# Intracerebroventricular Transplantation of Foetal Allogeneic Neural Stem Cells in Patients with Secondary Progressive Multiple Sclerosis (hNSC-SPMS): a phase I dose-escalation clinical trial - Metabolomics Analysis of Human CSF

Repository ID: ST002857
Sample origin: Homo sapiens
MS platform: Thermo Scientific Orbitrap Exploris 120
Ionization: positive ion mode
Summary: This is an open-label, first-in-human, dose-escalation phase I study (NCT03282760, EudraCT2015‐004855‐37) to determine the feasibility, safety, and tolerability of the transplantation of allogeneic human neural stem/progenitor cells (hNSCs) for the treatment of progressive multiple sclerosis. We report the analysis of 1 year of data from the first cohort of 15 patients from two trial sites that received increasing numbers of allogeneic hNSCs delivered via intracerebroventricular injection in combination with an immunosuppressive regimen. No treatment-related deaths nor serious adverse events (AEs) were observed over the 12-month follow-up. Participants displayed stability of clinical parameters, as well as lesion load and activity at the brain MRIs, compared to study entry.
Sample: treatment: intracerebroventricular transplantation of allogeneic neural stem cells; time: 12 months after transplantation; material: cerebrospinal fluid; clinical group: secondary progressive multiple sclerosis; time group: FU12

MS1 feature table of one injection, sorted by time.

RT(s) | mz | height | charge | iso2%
227 | 135.0030 | 2.0e5 | - | -
227 | 828.8116 | 1.8e5 | - | -
227 | 105.0425 | 1.7e5 | - | -
227 | 422.8821 | 1.7e5 | - | -
227 | 812.8390 | 1.5e5 | - | -
227 | 490.8695 | 1.5e5 | - | -
227 | 893.8274 | 1.5e5 | - | -
227 | 101.0711 | 1.4e5 | - | -
227 | 284.9101 | 1.4e5 | - | -
227 | 80.9479 | 1.2e5 | - | -
227 | 952.3023 | 1.1e5 | - | -
227 | 598.8487 | 1.1e5 | - | -
227 | 367.2456 | 9.4e4 | - | -
227 | 818.2583 | 6.9e4 | - | -
227 | 291.1931 | 6.8e4 | - | -
227 | 365.1934 | 6.6e4 | - | -
227 | 615.1392 | 6.5e4 | - | -
227 | 872.8316 | 4.0e5 | - | -
227 | 676.8648 | 3.6e5 | - | -
227 | 880.8264 | 3.3e5 | - | -
227 | 804.8447 | 3.3e5 | - | -
227 | 974.8144 | 3.0e5 | - | -
227 | 535.1705 | 2.5e5 | - | -
227 | 84.0809 | 2.1e5 | - | -
227 | 940.8206 | 2.0e5 | - | -
227 | 345.8977 | 1.6e5 | - | -
227 | 317.9027 | 1.3e5 | - | -
227 | 353.2664 | 1.1e5 | - | -
227 | 782.5678 | 8.9e4 | - | -
227 | 327.2530 | 8.4e4 | - | -
227 | 383.2041 | 7.4e4 | - | -
227 | 267.9780 | 7.2e4 | - | -
227 | 628.1953 | 8.3e5 | 1 | -
227 | 538.1450 | 8.3e5 | 1 | 27
227 | 945.2001 | 7.9e5 | 1 | 76
227 | 113.0711 | 6.1e5 | - | -
227 | 69.0447 | 4.6e5 | - | -
227 | 88.1122 | 4.5e5 | - | -
227 | 124.0870 | 4.3e5 | - | -
227 | 521.1183 | 4.2e5 | - | -
227 | 118.1228 | 2.2e5 | - | -
227 | 413.8851 | 2.0e5 | - | -
227 | 141.1023 | 2.0e5 | - | -
227 | 242.9255 | 1.9e5 | - | -
227 | 289.1772 | 1.7e5 | - | -
227 | 150.1277 | 1.4e5 | - | -
227 | 549.8600 | 1.3e5 | - | -
227 | 249.9152 | 1.2e5 | - | -
227 | 125.0710 | 1.2e5 | - | -
227 | 480.1574 | 1.1e5 | - | -
227 | 631.1931 | 1.0e5 | - | -
227 | 693.1169 | 1.0e5 | - | -
227 | 610.1847 | 1.0e5 | - | -
227 | 338.3419 | 8.3e4 | - | -
228 | 440.8694 | 8.6e5 | - | -
228 | 306.8947 | 8.3e5 | - | -
228 | 123.9645 | 7.6e5 | - | -
228 | 559.0743 | 7.2e5 | 1 | 30
228 | 230.1400 | 7.1e5 | - | -
228 | 238.9073 | 6.2e5 | - | -
228 | 103.9555 | 5.1e5 | - | -
228 | 649.1244 | 4.8e5 | 1 | 31
228 | 105.9537 | 3.5e5 | - | -
228 | 130.1591 | 3.3e5 | - | -
228 | 213.1418 | 2.8e5 | - | -
228 | 575.1060 | 1.9e5 | - | -
228 | 330.2037 | 1.5e5 | - | -
228 | 209.9461 | 5.1e5 | - | -
228 | 354.9322 | 3.4e5 | - | -
228 | 357.8769 | 3.0e5 | - | -
228 | 83.0376 | 2.6e5 | - | -
228 | 224.9885 | 2.5e5 | - | -
228 | 256.2635 | 9.1e4 | - | -
228 | 409.0644 | 6.2e5 | 2 | -
228 | 226.0122 | 6.1e5 | - | -
228 | 95.0441 | 5.6e5 | - | -
228 | 94.5469 | 5.1e5 | - | -
228 | 94.5458 | 5.0e5 | - | -
228 | 92.5036 | 4.6e5 | - | -
228 | 123.0405 | 4.6e5 | - | -
228 | 114.5585 | 4.5e5 | - | -
228 | 83.5360 | 3.6e5 | - | -
228 | 145.9545 | 3.6e5 | - | -
228 | 161.9696 | 3.5e5 | - | -
228 | 112.5167 | 3.3e5 | - | -
228 | 291.8849 | 3.2e5 | - | -
228 | 255.9390 | 3.1e5 | - | -
228 | 450.8247 | 3.1e5 | - | -
228 | 130.0352 | 3.0e5 | - | -
228 | 355.8762 | 2.9e5 | - | -
228 | 131.0338 | 2.7e5 | - | -
228 | 314.8499 | 2.6e5 | - | -
228 | 102.5529 | 2.3e5 | - | -
228 | 101.0104 | 1.8e5 | - | -
228 | 74.5306 | 1.7e5 | - | -
228 | 119.5281 | 7.9e5 | - | -
228 | 112.9670 | 7.5e5 | - | -
228 | 100.0141 | 6.8e5 | - | -
228 | 167.9864 | 6.8e5 | - | -
228 | 327.9186 | 6.2e5 | - | -
228 | 286.8920 | 5.5e5 | - | -
228 | 175.4918 | 5.1e5 | - | -
228 | 142.9912 | 4.8e5 | - | -
228 | 185.9970 | 4.6e5 | - | -
228 | 133.5301 | 3.9e5 | - | -
228 | 433.2978 | 3.7e5 | 2 | -
228 | 133.0330 | 3.5e5 | - | -
228 | 113.5185 | 3.5e5 | - | -
228 | 143.9810 | 3.4e5 | - | -
228 | 67.9959 | 3.4e5 | - | -
228 | 333.0475 | 2.9e5 | - | -
228 | 813.1259 | 2.8e5 | 1 | -
228 | 69.9937 | 2.7e5 | - | -
228 | 101.0118 | 2.5e5 | - | -
228 | 304.9166 | 2.5e5 | - | -
228 | 120.5258 | 2.4e5 | - | -
228 | 208.0152 | 2.1e5 | - | -
228 | 118.0166 | 2.0e5 | - | -
228 | 211.0106 | 2.0e5 | - | -
228 | 100.9320 | 1.9e5 | - | -
228 | 96.9608 | 1.8e5 | - | -
228 | 187.9813 | 1.8e5 | - | -
228 | 290.8872 | 1.5e5 | - | -
228 | 331.9146 | 1.3e5 | - | -
229 | 132.0353 | 9.0e5 | - | -
229 | 184.0015 | 8.7e5 | - | -
229 | 224.0117 | 7.7e5 | - | -
229 | 188.0004 | 7.5e5 | - | -
229 | 326.9202 | 7.0e5 | - | -
229 | 101.5090 | 5.7e5 | - | -
229 | 271.9167 | 5.4e5 | - | -
229 | 97.9688 | 5.3e5 | - | -
229 | 169.9773 | 4.5e5 | - | -
229 | 119.5230 | 4.5e5 | - | -
229 | 129.5357 | 4.2e5 | - | -
229 | 157.9739 | 3.8e5 | - | -
229 | 359.8189 | 3.8e5 | - | -
229 | 228.0076 | 3.2e5 | - | -
229 | 161.9952 | 3.1e5 | - | -
229 | 158.9723 | 3.1e5 | - | -
229 | 332.9111 | 3.1e5 | - | -
229 | 288.8908 | 2.9e5 | - | -
229 | 407.7561 | 2.2e5 | - | -
229 | 131.0234 | 2.2e5 | - | -
229 | 272.9139 | 2.2e5 | - | -
229 | 252.4599 | 2.0e5 | - | -
229 | 92.0063 | 1.9e5 | - | -
229 | 427.2978 | 1.8e5 | - | -
229 | 129.5245 | 1.8e5 | - | -
229 | 163.4909 | 1.7e5 | - | -
229 | 69.4944 | 1.3e5 | - | -
229 | 448.1176 | 1.3e5 | - | -
229 | 484.7696 | 1.3e5 | - | -
229 | 104.0305 | 1.3e5 | - | -
229 | 285.8936 | 8.2e5 | - | -
229 | 434.3060 | 7.9e5 | 2 | -
229 | 178.9907 | 7.5e5 | - | -
229 | 105.5201 | 7.4e5 | - | -
229 | 137.9875 | 7.1e5 | - | -
229 | 142.9591 | 7.0e5 | 1 | -
229 | 183.9823 | 6.6e5 | - | -
229 | 151.9497 | 6.1e5 | - | -
229 | 336.9098 | 5.7e5 | - | -
229 | 158.9861 | 5.6e5 | - | -
229 | 295.8832 | 5.3e5 | - | -
229 | 102.5357 | 5.3e5 | - | -
229 | 119.0294 | 5.3e5 | - | -
229 | 153.9486 | 4.7e5 | - | -
229 | 83.0604 | 3.9e5 | - | -
229 | 248.1476 | 3.8e5 | - | -
229 | 338.9066 | 3.7e5 | - | -
229 | 154.4857 | 3.4e5 | - | -
229 | 128.9509 | 2.7e5 | - | -
229 | 254.6452 | 2.6e5 | - | -
229 | 118.0295 | 2.6e5 | - | -
229 | 234.4595 | 2.6e5 | - | -
229 | 421.7717 | 2.6e5 | 2 | -
229 | 108.5178 | 2.5e5 | - | -
229 | 143.9968 | 2.4e5 | - | -
229 | 249.9573 | 2.3e5 | - | -
229 | 78.9990 | 2.2e5 | - | -
229 | 303.9041 | 2.2e5 | - | -
229 | 147.9705 | 2.1e5 | - | -
229 | 113.5280 | 2.1e5 | - | -
229 | 77.0011 | 2.1e5 | - | -
229 | 174.9990 | 2.0e5 | - | -
229 | 398.3407 | 2.0e5 | - | -
229 | 288.6411 | 2.0e5 | - | -
229 | 121.9580 | 1.9e5 | - | -
229 | 213.0111 | 1.9e5 | - | -
229 | 121.0234 | 1.7e5 | - | -
229 | 702.2139 | 1.6e5 | - | -
229 | 399.7642 | 1.5e5 | - | -
229 | 522.1187 | 1.4e5 | - | -
229 | 788.6172 | 1.0e5 | - | -
229 | 131.0350 | 8.1e5 | - | -
229 | 104.5072 | 7.6e5 | - | -
229 | 95.5019 | 7.5e5 | - | -
229 | 114.9643 | 7.2e5 | - | -
229 | 173.9817 | 6.9e5 | - | -
